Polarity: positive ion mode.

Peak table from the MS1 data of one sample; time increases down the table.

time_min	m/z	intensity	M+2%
13.08	110.017	3.7e1	-
13.09	549.427	1.2e2	-
13.09	465.229	9.0e1	-
13.09	178.997	1.9e1	-
13.09	100.008	1.3e1	-
13.10	891.571	5.2e1	-
13.10	112.519	3.6e1	-
13.10	165.991	3.4e1	-
13.10	855.510	1.6e1	-
13.10	145.979	8.1e0	-
13.11	153.975	1.4e1	-
13.12	109.022	5.1e0	-
13.12	114.075	9.5e0	-
13.12	145.979	8.1e0	-
13.12	149.034	6.1e0	-
13.14	101.507	1.2e1	-
13.15	897.516	3.7e1	-
13.15	546.390	2.6e1	-
13.15	335.158	1.9e1	-
13.15	100.015	1.7e1	-
13.15	109.967	4.1e0	-
13.16	145.950	1.9e1	-
13.16	354.281	1.9e1	-
13.16	634.420	7.8e0	-
13.16	341.902	5.9e0	-
13.17	137.965	1.9e1	-
13.17	142.987	1.8e1	-
13.17	125.967	1.6e1	-
13.18	184.991	7.4e1	-
13.18	353.276	7.1e1	-
13.18	163.999	1.1e1	-
13.19	140.996	4.5e1	-
13.19	527.447	2.0e1	-
13.19	244.893	5.3e0	-
13.20	100.509	6.8e1	-
13.20	526.427	5.8e1	-
13.20	619.488	9.1e0	-
13.21	110.022	3.5e1	-
13.22	139.990	8.9e1	-
13.23	112.961	1.5e1	-
13.23	113.019	4.1e1	-
13.23	102.088	6.1e0	-
13.26	100.018	1.7e1	-
13.28	438.422	1.4e1	-
13.28	243.892	3.0e1	-
13.29	112.518	3.7e1	-
13.29	128.959	2.1e1	-
13.29	552.539	7.1e0	-
13.29	109.020	4.1e0	-
13.30	182.970	6.7e1	-
13.32	286.897	7.1e0	-
13.33	565.217	5.5e1	-
13.33	475.163	1.5e1	-
13.33	114.015	9.1e0	-
13.33	458.358	9.1e0	-
13.34	128.957	2.0e1	-
13.34	101.013	9.1e0	-
13.34	473.253	5.4e1	-
13.34	604.216	2.8e1	-
13.34	450.413	1.8e1	-
13.35	110.018	4.1e1	-
13.36	139.990	9.0e1	-
13.37	113.018	3.9e1	-
13.37	138.966	1.2e1	-
13.38	497.178	8.1e0	-
13.38	534.552	5.1e0	-
13.39	449.356	1.2e1	-
13.39	149.025	7.1e0	-
13.40	552.557	1.3e1	-
13.42	117.954	8.8e0	-
13.44	139.992	8.7e1	-
13.44	376.314	1.8e1	-
13.45	110.020	3.6e1	-
13.45	140.964	2.3e1	-
13.45	491.177	1.1e2	-
13.45	458.249	4.4e1	-
13.45	141.000	4.0e1	-
13.45	925.418	1.6e1	-
13.45	126.976	1.1e1	-
13.45	538.538	8.1e0	-
13.46	142.996	2.2e1	-
13.46	140.956	1.7e1	-
13.46	471.161	1.2e1	-
13.46	108.967	9.1e0	-
13.47	576.550	8.2e0	-
13.48	435.252	1.0e2	-
13.48	263.243	8.0e1	-
13.49	487.365	5.4e1	-
13.49	117.963	1.6e1	-
13.50	493.179	5.1e1	-
13.50	165.989	3.1e1	-
13.50	112.516	2.8e1	-
13.50	124.961	9.1e0	-
13.50	269.177	1.6e1	-
13.50	496.482	8.4e0	-
13.51	141.975	8.2e1	-
13.52	491.179	1.0e2	-
13.52	443.336	7.0e1	-
13.52	893.499	3.8e1	-
13.52	101.073	2.5e1	-
